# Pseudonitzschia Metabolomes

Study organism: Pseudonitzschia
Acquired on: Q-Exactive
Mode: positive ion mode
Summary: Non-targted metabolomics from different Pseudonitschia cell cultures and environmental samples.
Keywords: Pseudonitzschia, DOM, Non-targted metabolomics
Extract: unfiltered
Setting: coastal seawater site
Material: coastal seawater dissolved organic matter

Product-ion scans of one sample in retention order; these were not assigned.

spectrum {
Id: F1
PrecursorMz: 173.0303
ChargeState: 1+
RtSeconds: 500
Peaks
150.0142 [999]
122.0192 [672]
132.0036 [230]
99.0033 [119]
173.0302 [44]
97.0076 [30]
145.0353 [26]
}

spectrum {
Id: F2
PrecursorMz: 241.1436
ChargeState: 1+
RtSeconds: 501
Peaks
121.1014 [999]
135.1170 [955]
241.1435 [622]
205.1227 [528]
163.1120 [465]
125.0963 [367]
181.1226 [346]
223.1332 [337]
107.0857 [319]
222.9615 [299]
177.1277 [227]
119.0857 [164]
159.1172 [148]
145.1014 [144]
123.0806 [136]
165.0914 [122]
153.1277 [115]
95.0856 [111]
93.0700 [106]
212.9326 [103]
133.1013 [100]
161.0965 [86]
}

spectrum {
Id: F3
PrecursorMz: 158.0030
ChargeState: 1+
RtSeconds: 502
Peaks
125.0024 [999]
106.9919 [513]
97.0076 [426]
78.9972 [113]
148.0184 [26]
158.0028 [22]
}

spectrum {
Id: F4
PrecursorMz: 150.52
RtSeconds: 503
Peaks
122.0194 [999]
99.0033 [314]
132.0037 [177]
97.0077 [97]
140.0298 [57]
145.0354 [39]
123.0230 [23]
120.0237 [22]
104.0085 [20]
80.9928 [20]
}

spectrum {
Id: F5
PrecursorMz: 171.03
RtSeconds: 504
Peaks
148.0185 [999]
97.0077 [746]
130.0080 [575]
120.0236 [460]
78.9972 [111]
102.0130 [34]
}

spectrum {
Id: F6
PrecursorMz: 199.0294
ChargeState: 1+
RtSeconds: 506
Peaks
125.0024 [999]
158.0028 [480]
106.9919 [479]
176.0133 [229]
97.0076 [199]
78.9971 [45]
148.0184 [39]
130.0077 [28]
}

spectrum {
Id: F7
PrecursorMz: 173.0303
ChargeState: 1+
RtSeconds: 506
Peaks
150.0142 [999]
122.0192 [674]
132.0036 [230]
99.0033 [124]
173.0301 [44]
97.0076 [28]
145.0353 [25]
}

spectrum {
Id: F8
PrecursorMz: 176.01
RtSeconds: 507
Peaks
125.0026 [999]
106.9920 [375]
97.0077 [252]
158.0031 [229]
176.0135 [162]
166.0292 [118]
148.0186 [117]
78.9972 [44]
130.0079 [33]
138.0342 [30]
}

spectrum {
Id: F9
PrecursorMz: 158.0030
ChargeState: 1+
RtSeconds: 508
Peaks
125.0024 [999]
106.9919 [525]
97.0076 [437]
78.9972 [118]
148.0184 [24]
158.0028 [22]
}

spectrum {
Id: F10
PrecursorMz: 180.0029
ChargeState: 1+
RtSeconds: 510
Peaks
156.9871 [999]
174.9850 [503]
174.9980 [128]
116.0020 [108]
97.9915 [90]
135.1169 [56]
180.0030 [41]
119.0856 [28]
95.0856 [28]
147.1169 [28]
133.1010 [28]
81.0702 [24]
107.0855 [23]
}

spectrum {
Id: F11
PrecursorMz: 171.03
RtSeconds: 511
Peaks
148.0186 [999]
97.0077 [746]
130.0081 [581]
120.0237 [446]
78.9973 [112]
102.0131 [34]
}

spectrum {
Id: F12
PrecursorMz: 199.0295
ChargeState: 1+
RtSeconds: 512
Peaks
125.0025 [999]
158.0029 [490]
106.9919 [474]
176.0134 [230]
97.0076 [197]
78.9972 [45]
148.0185 [41]
130.0078 [28]
}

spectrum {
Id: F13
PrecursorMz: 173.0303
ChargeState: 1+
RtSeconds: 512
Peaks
150.0143 [999]
122.0193 [673]
132.0036 [228]
99.0033 [117]
173.0302 [45]
97.0077 [28]
145.0354 [24]
}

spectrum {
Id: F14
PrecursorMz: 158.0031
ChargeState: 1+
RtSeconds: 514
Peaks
125.0025 [999]
106.9919 [553]
97.0076 [453]
78.9972 [135]
148.0185 [26]
158.0029 [22]
}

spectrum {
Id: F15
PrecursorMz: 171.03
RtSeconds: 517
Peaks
148.0186 [999]
97.0077 [749]
130.0080 [585]
120.0237 [462]
78.9973 [110]
102.0130 [35]
}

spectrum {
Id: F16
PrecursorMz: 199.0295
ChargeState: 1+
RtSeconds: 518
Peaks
125.0024 [999]
158.0029 [491]
106.9919 [467]
176.0134 [237]
97.0076 [195]
78.9972 [44]
148.0184 [40]
130.0077 [28]
}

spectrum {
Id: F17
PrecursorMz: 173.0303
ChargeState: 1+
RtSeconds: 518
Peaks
150.0142 [999]
122.0192 [678]
132.0036 [230]
99.0033 [121]
173.0302 [46]
97.0077 [28]
145.0353 [25]
}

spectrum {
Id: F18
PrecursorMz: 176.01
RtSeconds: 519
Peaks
125.0026 [999]
106.9920 [391]
97.0077 [260]
158.0031 [229]
176.0135 [161]
148.0186 [127]
166.0292 [121]
78.9972 [50]
138.0342 [33]
130.0079 [32]
}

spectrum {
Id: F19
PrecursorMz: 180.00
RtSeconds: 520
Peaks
156.9871 [999]
174.9851 [534]
124.0759 [337]
137.0838 [245]
174.9982 [128]
116.0021 [118]
97.9916 [105]
138.0913 [35]
180.0031 [33]
95.0857 [23]
135.1169 [22]
134.0125 [21]
}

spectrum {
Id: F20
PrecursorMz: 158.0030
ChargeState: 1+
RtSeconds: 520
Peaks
125.0025 [999]
106.9919 [538]
97.0076 [452]
78.9972 [132]
148.0185 [27]
158.0029 [22]
}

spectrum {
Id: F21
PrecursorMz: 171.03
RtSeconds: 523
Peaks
148.0186 [999]
97.0077 [752]
130.0080 [591]
120.0237 [471]
78.9973 [103]
102.0130 [34]
}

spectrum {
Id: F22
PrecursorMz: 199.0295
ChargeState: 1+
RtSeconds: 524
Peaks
125.0024 [999]
158.0029 [477]
106.9919 [476]
176.0134 [229]
97.0076 [196]
78.9971 [46]
148.0184 [40]
130.0078 [29]
}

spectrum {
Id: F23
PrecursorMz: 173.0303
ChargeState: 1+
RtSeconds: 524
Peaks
150.0142 [999]
122.0192 [673]
132.0036 [229]
99.0033 [119]
173.0302 [45]
97.0076 [27]
145.0353 [24]
}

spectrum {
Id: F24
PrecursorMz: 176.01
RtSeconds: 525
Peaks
125.0026 [999]
106.9920 [380]
97.0077 [262]
158.0031 [234]
176.0136 [169]
166.0293 [131]
148.0186 [127]
78.9973 [46]
130.0080 [33]
138.0342 [33]
}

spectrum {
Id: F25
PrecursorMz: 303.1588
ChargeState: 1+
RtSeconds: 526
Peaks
303.1589 [999]
245.1175 [780]
203.1069 [296]
261.1487 [203]
202.0991 [176]
201.0913 [166]
227.1070 [164]
243.1381 [115]
161.0964 [79]
161.0601 [72]
83.0858 [68]
177.0548 [66]
175.1120 [65]
187.0755 [57]
151.0757 [56]
107.0856 [48]
219.1383 [40]
225.1276 [36]
135.0442 [33]
178.0628 [33]
209.0964 [33]
201.1271 [30]
}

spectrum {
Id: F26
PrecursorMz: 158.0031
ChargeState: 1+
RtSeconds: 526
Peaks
125.0024 [999]
106.9919 [534]
97.0076 [450]
78.9972 [119]
148.0185 [26]
158.0029 [24]
130.0078 [20]
}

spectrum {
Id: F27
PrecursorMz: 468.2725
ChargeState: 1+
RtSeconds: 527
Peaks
327.2533 [999]
407.2200 [485]
127.1118 [239]
271.2270 [235]
217.1960 [141]
109.1013 [139]
95.0857 [139]
81.0702 [127]
235.2060 [115]
253.2157 [93]
93.0702 [83]
468.2711 [80]
97.1015 [75]
296.2596 [62]
123.1171 [57]
450.2643 [54]
121.1015 [52]
101.0599 [51]
105.0698 [33]
97.0650 [32]
83.0859 [32]
137.1328 [31]
}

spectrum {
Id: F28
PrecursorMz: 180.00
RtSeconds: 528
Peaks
156.9871 [999]
174.9851 [549]
174.9981 [134]
116.0020 [104]
97.9915 [87]
180.0036 [37]
135.1170 [21]
}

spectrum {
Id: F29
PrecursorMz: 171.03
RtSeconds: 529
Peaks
148.0186 [999]
97.0077 [755]
130.0081 [582]
120.0237 [463]
78.9973 [109]
102.0130 [33]
}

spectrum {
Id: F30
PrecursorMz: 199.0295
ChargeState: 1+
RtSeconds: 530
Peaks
125.0024 [999]
158.0029 [509]
106.9919 [477]
176.0134 [245]
97.0076 [192]
78.9971 [44]
148.0184 [43]
130.0078 [29]
}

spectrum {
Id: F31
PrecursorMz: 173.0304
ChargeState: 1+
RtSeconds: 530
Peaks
150.0142 [999]
122.0192 [678]
132.0036 [233]
99.0033 [120]
173.0301 [45]
97.0076 [28]
145.0353 [27]
104.0085 [20]
}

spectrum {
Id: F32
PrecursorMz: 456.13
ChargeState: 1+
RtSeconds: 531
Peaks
456.1323 [999]
420.1554 [551]
384.1790 [296]
119.0856 [20]
}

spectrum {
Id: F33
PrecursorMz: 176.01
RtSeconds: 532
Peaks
125.0026 [999]
106.9920 [384]
97.0077 [259]
158.0031 [230]
176.0136 [164]
166.0293 [133]
148.0186 [127]
78.9973 [46]
130.0080 [36]
138.0342 [35]
}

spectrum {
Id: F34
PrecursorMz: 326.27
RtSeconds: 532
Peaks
308.2583 [999]
82.0654 [359]
181.1591 [349]
302.9464 [250]
110.0602 [201]
94.0653 [119]
80.0498 [112]
290.2480 [108]
112.0759 [107]
320.9574 [101]
97.1014 [77]
83.0857 [60]
81.0701 [56]
278.2478 [53]
93.0700 [53]
326.2715 [44]
119.0858 [40]
95.0858 [38]
91.0544 [33]
95.0493 [32]
274.9519 [30]
272.2376 [25]
}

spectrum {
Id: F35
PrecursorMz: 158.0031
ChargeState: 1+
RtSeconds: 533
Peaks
125.0024 [999]
106.9919 [518]
97.0076 [445]
78.9972 [125]
148.0185 [27]
158.0029 [23]
}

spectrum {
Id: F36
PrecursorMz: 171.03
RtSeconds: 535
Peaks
148.0188 [999]
97.0078 [859]
130.0081 [537]
120.0238 [503]
78.9974 [75]
89.0711 [30]
102.0132 [24]
143.0396 [22]
}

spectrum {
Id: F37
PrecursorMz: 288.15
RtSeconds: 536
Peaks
150.0269 [999]
149.0236 [894]
232.0080 [832]
178.0582 [724]
231.0048 [411]
260.0392 [398]
250.0185 [224]
177.0549 [163]
249.0151 [123]
259.0357 [73]
246.0212 [40]
166.9716 [40]
224.0087 [31]
255.0245 [28]
247.0839 [23]
188.0184 [23]
187.0149 [21]
}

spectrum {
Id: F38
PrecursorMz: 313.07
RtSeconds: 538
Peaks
149.0236 [999]
177.0549 [464]
257.0038 [377]
313.0660 [101]
257.0396 [99]
187.0348 [70]
229.0091 [47]
203.0297 [40]
213.0503 [40]
105.0336 [36]
213.0145 [30]
238.9931 [24]
99.0034 [24]
285.0352 [21]
}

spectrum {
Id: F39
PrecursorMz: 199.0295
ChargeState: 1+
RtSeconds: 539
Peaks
125.0025 [999]
158.0029 [474]
106.9919 [454]
176.0134 [252]
97.0076 [190]
148.0185 [43]
78.9972 [40]
130.0078 [30]
}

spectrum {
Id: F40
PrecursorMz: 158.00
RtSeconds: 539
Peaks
125.0025 [999]
106.9920 [506]
97.0077 [443]
78.9972 [124]
148.0185 [28]
158.0030 [22]
130.0079 [21]
}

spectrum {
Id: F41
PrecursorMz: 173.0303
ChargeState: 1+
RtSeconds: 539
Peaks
150.0142 [999]
122.0193 [681]
132.0036 [233]
99.0033 [122]
173.0302 [48]
97.0077 [27]
145.0354 [27]
}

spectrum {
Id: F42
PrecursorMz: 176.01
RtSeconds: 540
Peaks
125.0027 [999]
106.9921 [392]
97.0078 [264]
158.0032 [224]
176.0137 [163]
166.0293 [144]
148.0187 [134]
130.0087 [46]
78.9973 [45]
138.0343 [38]
}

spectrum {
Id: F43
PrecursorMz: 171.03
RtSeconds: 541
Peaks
148.0187 [999]
97.0077 [740]
130.0081 [579]
120.0237 [461]
78.9973 [104]
102.0131 [36]
}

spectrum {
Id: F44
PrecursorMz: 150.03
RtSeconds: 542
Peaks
122.0194 [999]
150.0268 [593]
99.0034 [298]
132.0038 [180]
97.0078 [76]
140.0299 [65]
145.0356 [41]
104.0087 [22]
}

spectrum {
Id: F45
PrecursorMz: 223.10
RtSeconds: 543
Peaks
149.0235 [999]
177.0548 [217]
178.9713 [66]
}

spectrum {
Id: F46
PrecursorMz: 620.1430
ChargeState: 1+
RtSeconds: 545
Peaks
418.1940 [999]
214.9899 [628]
449.1884 [488]
436.2049 [481]
411.1729 [476]
393.1620 [213]
240.0220 [173]
202.0060 [115]
184.0738 [108]
324.8911 [88]
311.9074 [82]
93.0700 [37]
105.0697 [36]
424.2044 [36]
95.0858 [35]
546.1066 [34]
474.2201 [34]
492.2733 [32]
342.9025 [32]
81.0701 [31]
574.2928 [29]
135.1173 [29]
}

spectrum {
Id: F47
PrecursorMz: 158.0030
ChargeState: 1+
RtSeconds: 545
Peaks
125.0025 [999]
106.9920 [510]
97.0077 [437]
78.9972 [123]
148.0185 [29]
158.0029 [23]
}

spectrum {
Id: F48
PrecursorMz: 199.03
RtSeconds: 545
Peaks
125.0025 [999]
106.9919 [487]
158.0029 [487]
176.0134 [240]
97.0076 [197]
78.9971 [45]
148.0185 [39]
130.0078 [29]
}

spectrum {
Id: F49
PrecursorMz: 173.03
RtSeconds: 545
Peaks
150.0142 [999]
122.0192 [685]
132.0036 [228]
99.0033 [118]
173.0301 [46]
97.0076 [27]
145.0354 [26]
}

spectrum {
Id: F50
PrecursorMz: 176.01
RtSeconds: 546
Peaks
125.0026 [999]
106.9921 [381]
97.0077 [259]
158.0031 [236]
176.0136 [167]
166.0293 [142]
148.0187 [135]
78.9973 [48]
130.0081 [36]
138.0342 [36]
}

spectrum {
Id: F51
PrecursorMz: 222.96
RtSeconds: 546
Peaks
149.0235 [999]
222.9613 [280]
177.0548 [218]
178.9713 [123]
194.9662 [22]
}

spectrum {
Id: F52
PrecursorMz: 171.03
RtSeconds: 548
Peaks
148.0186 [999]
97.0077 [755]
130.0081 [571]
120.0237 [470]
78.9973 [115]
102.0130 [33]
}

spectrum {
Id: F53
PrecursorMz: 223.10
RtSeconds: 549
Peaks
149.0235 [999]
177.0548 [221]
178.9713 [157]
194.9663 [25]
176.9809 [22]
199.9967 [20]
}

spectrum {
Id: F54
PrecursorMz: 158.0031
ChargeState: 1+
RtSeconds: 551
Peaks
125.0025 [999]
106.9919 [503]
97.0076 [434]
78.9972 [111]
148.0185 [29]
158.0029 [22]
130.0078 [22]
}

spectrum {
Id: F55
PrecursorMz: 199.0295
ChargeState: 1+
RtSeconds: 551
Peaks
125.0024 [999]
158.0029 [489]
106.9919 [479]
176.0134 [234]
97.0076 [196]
78.9972 [45]
148.0184 [42]
130.0078 [30]
}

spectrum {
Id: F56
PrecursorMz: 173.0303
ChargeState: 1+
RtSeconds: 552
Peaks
150.0143 [999]
122.0193 [687]
132.0036 [236]
99.0033 [120]
173.0302 [47]
97.0077 [28]
145.0354 [26]
}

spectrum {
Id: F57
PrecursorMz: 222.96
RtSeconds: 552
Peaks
149.0235 [999]
222.9614 [426]
177.0548 [223]
178.9713 [200]
194.9663 [34]
176.9809 [30]
199.9967 [27]
}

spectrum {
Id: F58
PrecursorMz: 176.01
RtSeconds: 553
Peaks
125.0026 [999]
106.9920 [378]
97.0077 [263]
158.0031 [232]
176.0136 [170]
166.0292 [158]
148.0186 [141]
78.9972 [46]
138.0342 [42]
130.0080 [37]
}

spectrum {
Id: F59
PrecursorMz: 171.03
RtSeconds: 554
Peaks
148.0186 [999]
97.0077 [759]
130.0081 [580]
120.0237 [466]
78.9973 [108]
102.0131 [33]
}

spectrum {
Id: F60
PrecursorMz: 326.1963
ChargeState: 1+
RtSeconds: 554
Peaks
302.9460 [999]
320.9574 [397]
127.0758 [238]
274.9520 [132]
258.9572 [69]
284.9347 [53]
214.9895 [47]
95.0858 [46]
263.1648 [45]
155.1073 [43]
292.9642 [40]
93.0700 [27]
81.0703 [26]
109.1016 [26]
280.1555 [25]
207.1019 [24]
256.9413 [24]
156.1109 [21]
119.0858 [20]
}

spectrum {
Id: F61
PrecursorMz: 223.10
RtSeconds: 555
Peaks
149.0236 [999]
178.9714 [223]
177.0549 [214]
194.9662 [36]
176.9810 [35]
199.9967 [33]
}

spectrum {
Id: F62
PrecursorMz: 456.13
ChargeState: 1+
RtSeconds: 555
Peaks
456.1322 [999]
420.1558 [904]
384.1785 [264]
81.0701 [56]
104.1071 [45]
133.1012 [37]
184.0740 [24]
173.0967 [23]
119.0854 [23]
121.1015 [21]
107.0856 [21]
109.0650 [21]
145.1015 [19]
}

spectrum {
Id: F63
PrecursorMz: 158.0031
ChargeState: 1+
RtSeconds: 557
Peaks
125.0025 [999]
106.9920 [507]
97.0077 [433]
78.9972 [112]
148.0185 [29]
158.0030 [23]
130.0079 [21]
}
